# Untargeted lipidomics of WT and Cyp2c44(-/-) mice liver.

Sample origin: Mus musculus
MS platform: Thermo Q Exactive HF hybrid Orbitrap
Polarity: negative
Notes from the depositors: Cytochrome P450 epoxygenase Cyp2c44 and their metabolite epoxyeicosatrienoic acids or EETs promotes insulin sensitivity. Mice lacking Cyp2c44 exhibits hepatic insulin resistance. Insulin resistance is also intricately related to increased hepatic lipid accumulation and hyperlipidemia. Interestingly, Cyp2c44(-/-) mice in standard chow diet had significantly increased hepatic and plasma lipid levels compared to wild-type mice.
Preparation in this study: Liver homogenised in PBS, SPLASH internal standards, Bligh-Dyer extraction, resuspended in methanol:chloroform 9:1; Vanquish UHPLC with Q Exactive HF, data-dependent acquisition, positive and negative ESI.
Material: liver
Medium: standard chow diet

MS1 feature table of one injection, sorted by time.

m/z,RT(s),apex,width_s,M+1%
237.077,89,5.7e5,9,-
259.082,89,5.7e5,11,-
407.158,89,5.7e5,7,-
293.080,89,5.6e5,12,-
447.261,89,5.5e5,23,-
321.156,89,5.5e5,10,-
531.210,89,5.5e5,13,-
277.130,89,5.4e5,12,-
351.086,89,5.3e5,10,-
407.230,89,5.2e5,16,-
421.173,89,5.2e5,9,-
451.220,89,5.2e5,15,-
461.167,89,5.2e5,12,-
397.151,89,5.0e5,13,-
321.120,89,4.9e5,6,-
463.184,89,4.7e5,12,-
283.083,89,4.7e5,9,-
379.162,89,4.6e5,8,-
247.119,89,4.6e5,12,-
473.166,89,4.5e5,15,-
589.250,89,4.5e5,17,-
391.235,89,4.5e5,14,-
399.130,89,4.4e5,11,-
485.166,89,4.4e5,14,-
205.108,89,4.2e5,10,-
483.186,89,4.2e5,13,-
369.120,89,4.1e5,12,-
499.182,89,4.1e5,16,-
261.134,89,4.1e5,12,-
521.225,89,4.0e5,16,-
575.234,89,3.9e5,11,-
523.239,89,3.9e5,18,-
469.170,89,3.8e5,18,-
321.192,89,3.8e5,12,-
423.188,89,3.8e5,5,-
293.125,89,3.7e5,6,-
274.138,89,3.6e5,15,-
267.088,89,3.6e5,9,-
471.241,89,3.6e5,15,-
447.152,89,3.4e5,6,-
307.060,89,3.1e5,5,-
529.193,89,3.1e5,15,-
379.235,89,3.1e5,13,-
505.193,89,3.1e5,14,-
439.160,89,2.7e5,12,-
405.214,90,1.4e6,13,19
399.167,90,1.4e6,13,-
457.209,90,1.3e6,16,27
385.188,90,1.3e6,15,20
443.193,90,1.3e6,14,26
435.224,90,1.3e6,19,22
503.251,90,1.2e6,21,28
407.194,90,1.2e6,13,-
297.135,90,1.2e6,15,-
449.240,90,1.2e6,14,27
413.183,90,1.2e6,16,-
421.209,90,1.2e6,12,-
505.231,90,1.1e6,16,31
519.246,90,1.1e6,18,-
489.199,90,1.0e6,13,-
517.230,90,1.0e6,16,28
397.187,90,9.9e5,18,-
503.215,90,9.8e5,14,-
487.182,90,9.7e5,14,-
485.203,90,9.4e5,13,-
341.161,90,8.9e5,18,-
261.098,90,8.3e5,10,-
465.235,90,8.3e5,16,-
325.130,90,8.1e5,13,-
455.192,90,8.1e5,21,-
499.219,90,7.9e5,14,-
547.241,90,7.7e5,16,-
365.182,90,7.7e5,10,-
501.198,90,7.7e5,14,-
453.214,90,7.6e5,19,-
441.177,90,7.6e5,10,-
515.214,90,7.6e5,16,-
519.281,90,7.3e5,27,-
437.240,90,7.3e5,13,-
477.199,90,7.2e5,14,-
513.233,90,7.0e5,17,-
321.075,90,6.9e5,10,-
479.251,90,6.9e5,18,-
301.166,90,6.8e5,18,-
475.183,90,6.8e5,13,-
311.115,90,6.8e5,14,-
561.255,90,6.8e5,17,-
291.146,90,6.7e5,12,-
559.239,90,6.5e5,17,-
267.124,90,6.4e5,16,-
413.146,90,6.4e5,12,-
545.224,90,6.2e5,17,-
563.270,90,6.1e5,18,-
533.225,90,6.0e5,17,-
371.189,90,5.9e5,6,-
411.167,90,5.7e5,14,-
551.272,90,5.4e5,19,-
245.140,90,5.3e5,10,-
437.204,90,5.2e5,12,-
421.245,90,5.1e5,19,-
547.293,90,5.1e5,8,-
519.209,90,5.0e5,13,-
448.228,90,4.9e5,18,-
353.162,90,4.8e5,24,-
425.183,90,4.8e5,16,-
513.197,90,4.7e5,13,-
203.093,90,4.7e5,9,-
269.140,90,4.7e5,42,-
495.245,90,4.6e5,18,-
478.238,90,4.6e5,16,-
593.282,90,4.6e5,22,-
527.212,90,4.5e5,16,-
307.096,90,4.3e5,10,-
309.135,90,4.3e5,13,-
481.229,90,4.3e5,17,-
523.276,90,4.2e5,18,-
517.194,90,4.2e5,14,-
497.202,90,4.0e5,14,-
353.125,90,3.9e5,13,-
601.250,90,3.9e5,16,-
471.150,90,3.7e5,12,-
379.117,90,3.7e5,14,-
395.171,90,3.7e5,17,-
441.140,90,3.6e5,8,-
587.234,90,3.6e5,7,-
521.296,90,3.6e5,22,-
333.075,90,3.6e5,7,-
503.178,90,3.6e5,14,-
467.191,90,3.5e5,19,-
337.130,90,3.5e5,11,-
367.140,90,3.5e5,12,-
459.151,90,3.2e5,13,-
465.198,90,3.2e5,7,-
661.309,90,3.1e5,22,-
455.155,90,3.1e5,12,-
561.219,90,3.1e5,13,-
474.243,90,3.1e5,17,-
381.157,90,3.1e5,21,-
492.255,90,3.1e5,18,-
495.281,90,3.0e5,12,-
307.141,90,2.8e5,8,-
501.235,92,1.3e6,16,31
531.245,92,1.2e6,18,34
419.230,92,1.1e6,27,-
517.266,92,1.1e6,23,34
475.255,92,1.0e6,22,-
493.230,92,1.0e6,15,-
515.250,92,1.0e6,19,-
545.260,92,9.9e5,11,-
427.198,92,9.0e5,27,-
415.235,92,8.0e5,24,-
507.246,92,7.5e5,19,-
531.280,92,7.5e5,17,-
355.177,92,6.5e5,19,-
577.287,92,6.4e5,24,-
605.282,92,5.7e5,19,-
479.215,92,5.6e5,17,-
541.228,92,5.3e5,11,-
345.193,92,5.3e5,17,-
509.260,92,5.1e5,24,-
571.239,92,4.9e5,13,-
603.266,92,4.5e5,18,-
557.223,92,4.1e5,15,-
591.266,92,4.0e5,21,-
643.298,92,4.0e5,9,-
593.319,92,3.8e5,23,-
629.282,92,3.7e5,18,-
281.140,92,3.7e5,24,-
511.218,92,3.5e5,15,-
621.313,92,3.5e5,20,-
577.250,92,3.4e5,18,-
563.234,92,3.3e5,16,-
335.091,92,3.1e5,10,-
539.271,92,2.8e5,13,-
633.277,92,2.4e5,15,-
533.261,93,1.1e6,24,31
485.239,93,1.1e6,11,30
487.255,93,9.5e5,23,-
357.193,93,9.3e5,19,-
549.256,93,8.1e5,19,-
557.259,93,7.8e5,11,-
587.270,93,7.2e5,16,-
571.275,93,7.1e5,11,-
601.285,93,6.8e5,11,-
543.281,93,6.5e5,10,-
491.286,93,6.5e5,18,-
573.255,93,6.3e5,16,-
527.249,93,5.8e5,17,-
503.286,93,5.4e5,23,-
605.318,93,5.2e5,17,-
297.114,93,5.2e5,7,-
483.223,93,5.2e5,22,-
619.297,93,5.2e5,17,-
617.282,93,5.1e5,17,-
631.298,93,4.8e5,18,-
545.297,93,4.7e5,23,-
533.295,93,4.7e5,10,-
300.118,93,4.2e5,14,-
555.243,93,4.2e5,11,-
599.270,93,4.1e5,10,-
585.254,93,4.1e5,16,-
615.265,93,3.8e5,14,-
439.197,93,3.7e5,22,-
569.259,93,3.4e5,15,-
657.314,93,3.2e5,10,-
689.340,93,2.8e5,21,-
473.240,94,1.1e6,23,-
529.265,94,1.0e6,10,-
559.276,94,1.0e6,16,-
603.302,94,8.4e5,10,-
573.291,94,8.1e5,15,-
543.244,94,8.0e5,13,-
561.292,94,7.6e5,25,-
587.307,94,7.3e5,9,-
507.281,94,7.0e5,18,-
377.219,94,6.9e5,14,-
575.307,94,6.8e5,22,-
547.275,94,6.8e5,23,-
383.172,94,6.6e5,19,-
589.286,94,6.6e5,21,-
499.255,94,5.6e5,21,-
537.256,94,5.5e5,22,-
289.166,94,5.4e5,13,-
585.291,94,5.3e5,7,-
423.225,94,5.3e5,11,-
225.114,94,5.3e5,22,-
607.298,94,5.0e5,21,-
617.318,94,5.0e5,21,-
351.122,94,4.9e5,13,-
541.265,94,4.7e5,14,-
647.329,94,4.5e5,21,-
543.209,94,4.5e5,14,-
601.323,94,4.4e5,8,-
577.323,94,4.2e5,18,-
631.332,94,4.2e5,11,-
649.344,94,4.0e5,15,-
488.222,94,3.8e5,18,-
557.296,94,3.8e5,32,-
591.339,94,3.6e5,22,-
565.249,94,3.5e5,18,-
675.324,94,3.5e5,15,-
507.209,94,3.4e5,15,-
649.309,94,3.2e5,22,-
673.308,94,3.1e5,8,-
579.265,94,3.1e5,20,-
691.355,94,3.0e5,18,-
565.323,94,3.0e5,18,-
663.360,94,2.8e5,18,-
651.324,94,2.8e5,18,-
645.277,94,2.6e5,12,-
363.203,95,1.3e6,16,-
299.151,95,1.1e6,14,-
491.251,95,1.1e6,19,-
575.271,95,7.5e5,19,-
591.303,95,6.2e5,25,-
441.214,95,5.8e5,24,-
549.291,95,5.6e5,23,-
615.302,95,5.3e5,16,-
365.101,95,5.1e5,14,-
589.324,95,4.6e5,18,-
659.329,95,4.6e5,13,-
645.313,95,4.6e5,15,-
283.156,95,4.6e5,20,-
613.285,95,4.6e5,14,-
451.256,95,4.2e5,14,-
513.270,95,4.0e5,26,-
663.324,95,3.8e5,17,-
607.334,95,3.7e5,24,-
661.345,95,3.7e5,15,-
430.218,95,3.6e5,27,-
279.124,95,3.4e5,18,-
509.223,95,3.4e5,17,-
665.340,95,3.3e5,16,-
559.312,95,3.3e5,32,-
367.177,95,3.2e5,20,-
271.155,95,3.1e5,20,-
633.349,95,3.0e5,18,-
677.340,95,3.0e5,14,-
337.106,95,2.7e5,13,-
235.098,95,2.7e5,8,-
362.191,95,2.6e5,8,-
609.314,95,2.6e5,16,-
675.360,95,2.5e5,19,-
455.229,96,8.7e5,20,34
477.271,96,7.5e5,30,-
369.193,96,4.5e5,27,-
633.313,96,4.2e5,25,-
349.105,96,3.2e5,9,-
365.137,96,2.8e5,20,-
381.133,96,2.7e5,6,-
437.159,96,2.5e5,17,-
393.229,97,7.3e5,8,-
409.164,97,5.1e5,10,-
229.145,97,4.5e5,10,-
435.261,99,5.0e5,17,-
549.328,99,2.7e5,16,-
479.287,99,2.2e5,8,-
521.261,100,1.0e6,25,28
443.229,100,9.5e5,24,22
401.219,100,8.5e5,23,-
359.208,100,7.3e5,17,-
347.208,100,4.9e5,16,-
243.160,100,3.8e5,7,-
595.297,100,3.6e5,23,-
399.203,101,9.1e5,24,-
535.277,101,9.0e5,21,30
389.198,101,7.4e5,6,-
498.291,101,5.8e5,8,46
417.250,101,5.6e5,23,-
227.129,101,4.8e5,23,-
381.193,101,4.4e5,17,-
551.308,101,4.4e5,23,-
427.234,101,4.4e5,34,-
461.277,101,4.2e5,20,-
361.224,101,4.1e5,17,-
619.333,101,3.8e5,27,-
215.129,101,3.7e5,9,-
467.207,101,3.5e5,8,-
493.301,101,3.2e5,8,-
537.292,101,3.2e5,21,-
637.345,101,3.0e5,17,-
297.172,101,2.9e5,25,-
501.161,101,2.8e5,6,-
446.249,101,2.4e5,11,-
409.188,101,2.4e5,7,-
353.198,101,2.2e5,25,-
329.198,101,2.1e5,25,-
251.129,101,2.0e5,13,-
207.103,101,1.9e5,25,-
489.271,102,1.3e6,22,23
211.098,102,1.2e6,14,-
563.308,102,7.7e5,22,31
543.263,102,6.1e5,5,-
579.302,102,6.0e5,22,-
515.268,102,5.8e5,5,-
457.245,102,5.7e5,28,-
501.271,102,5.5e5,29,-
285.171,102,5.4e5,8,-
411.203,102,5.1e5,30,-
469.244,102,3.6e5,22,-
567.302,102,3.5e5,21,-
621.349,102,3.4e5,15,-
531.298,102,3.3e5,5,-
423.144,102,3.3e5,9,-
313.121,102,3.1e5,6,-
457.226,102,3.1e5,5,-
475.292,102,3.0e5,14,-
609.350,102,2.6e5,13,-
287.187,102,2.6e5,6,-
453.192,102,2.4e5,15,-
379.177,102,2.4e5,6,-
561.328,102,2.4e5,13,-
421.165,102,2.3e5,15,-
525.250,102,2.3e5,7,-
623.329,102,2.3e5,15,-
552.269,102,2.1e5,15,-
562.294,102,1.9e5,25,-
493.266,103,8.2e5,25,-
465.198,103,5.9e5,9,-
459.261,103,5.2e5,30,-
239.129,103,4.7e5,14,-
471.260,103,4.3e5,32,-
565.286,103,3.9e5,22,-
517.301,103,3.0e5,25,-
419.266,103,2.9e5,19,-
519.316,103,2.2e5,17,-
391.214,104,1.2e6,6,-
241.145,104,8.4e5,7,-
437.219,104,7.8e5,16,-
315.182,104,6.7e5,12,-
403.234,104,6.5e5,24,-
547.313,104,5.9e5,23,-
429.250,104,5.0e5,36,-
385.224,104,3.5e5,25,-
423.203,104,3.4e5,13,-
363.240,104,3.3e5,5,-
425.219,104,3.0e5,25,-
393.169,104,2.8e5,12,-
365.198,104,2.8e5,19,-
235.927,104,1.9e5,38,-
242.112,104,1.9e5,6,-
495.203,104,1.7e5,13,-
413.219,105,1.4e6,18,24
381.133,105,5.4e5,6,-
408.152,105,3.9e5,6,-
399.220,105,3.8e5,5,-
439.175,105,3.8e5,12,-
345.229,105,3.0e5,6,-
466.193,105,2.7e5,9,-
527.267,105,2.1e5,8,-
693.371,105,1.7e5,18,-
343.213,106,5.6e5,15,-
221.119,106,2.6e5,11,-
480.209,106,2.0e5,12,-
435.180,106,1.9e5,11,-
464.214,106,1.8e5,10,-
597.292,106,1.4e5,19,-
323.151,108,7.8e5,7,-
311.151,108,6.6e5,24,-
253.145,108,5.5e5,12,-
